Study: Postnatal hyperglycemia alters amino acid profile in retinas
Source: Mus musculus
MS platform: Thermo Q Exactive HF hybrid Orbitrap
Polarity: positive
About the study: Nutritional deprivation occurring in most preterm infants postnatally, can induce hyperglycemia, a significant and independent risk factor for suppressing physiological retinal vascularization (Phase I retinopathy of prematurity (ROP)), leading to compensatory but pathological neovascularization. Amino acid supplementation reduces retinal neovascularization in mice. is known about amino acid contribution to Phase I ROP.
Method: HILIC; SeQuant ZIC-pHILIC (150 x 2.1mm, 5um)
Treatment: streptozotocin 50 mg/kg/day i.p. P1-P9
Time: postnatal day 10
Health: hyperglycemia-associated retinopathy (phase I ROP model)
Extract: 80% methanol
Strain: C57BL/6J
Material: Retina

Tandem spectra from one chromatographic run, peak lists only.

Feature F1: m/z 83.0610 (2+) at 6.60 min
50.0630|74,51.9427|67,57.1301|77,77.6370|61,83.0610|100,100.5320|87

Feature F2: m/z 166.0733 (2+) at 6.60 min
79.0549|2,91.0547|2,93.0704|3,103.0546|16,107.0496|1,120.0810|100,131.0493|3,149.0598|2,166.0721|3

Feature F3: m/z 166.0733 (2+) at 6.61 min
79.0549|2,91.0547|2,93.0705|3,103.0547|17,107.0497|1,120.0810|100,131.0492|3,149.0597|2,166.0720|3

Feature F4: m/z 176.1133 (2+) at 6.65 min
85.0750|2,98.0782|2,100.0939|3,101.0695|1,111.0815|18,114.0732|1,129.1048|100,140.0794|3,158.0902|2,176.1135|7

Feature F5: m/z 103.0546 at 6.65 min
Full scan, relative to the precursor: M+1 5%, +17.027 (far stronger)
53.0394|16,66.9995|3,77.0393|10,95.0497|24,103.0547|100

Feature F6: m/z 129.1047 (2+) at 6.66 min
57.0528|3,76.0889|2,83.0595|2,88.3557|2,90.8431|2,98.0782|7,100.0937|8,101.0696|4,108.0889|2,109.0643|2,111.0815|45,115.9288|2,117.8722|2,129.1048|100,140.0977|2

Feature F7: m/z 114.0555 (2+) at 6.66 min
55.0187|20,60.0451|8,69.8114|3,71.0329|5,72.0451|73,86.0720|100,104.0820|8,133.8464|4

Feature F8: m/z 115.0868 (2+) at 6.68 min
60.0208|2,61.4070|2,62.6573|2,62.7451|2,66.7939|2,69.8130|2,70.0658|100,97.0767|5,100.5271|2,115.0869|14,134.2051|2

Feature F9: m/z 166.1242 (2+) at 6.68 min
79.0549|2,91.0548|2,93.0705|3,103.0547|17,107.0496|1,120.0810|100,131.0493|3,149.0596|2

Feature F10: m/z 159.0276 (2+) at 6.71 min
68.1687|1,69.9867|1,70.0660|8,78.2666|2,79.6904|1,85.0290|5,88.3560|1,126.1590|1,159.0278|100

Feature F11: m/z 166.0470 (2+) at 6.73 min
79.0549|2,91.0548|2,93.0705|3,103.0547|18,107.0497|1,120.0810|100,131.0494|3,149.0598|2

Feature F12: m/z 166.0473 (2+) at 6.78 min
79.0549|2,91.0549|2,93.0705|3,103.0547|16,107.0495|1,120.0810|100,131.0494|3,149.0596|2
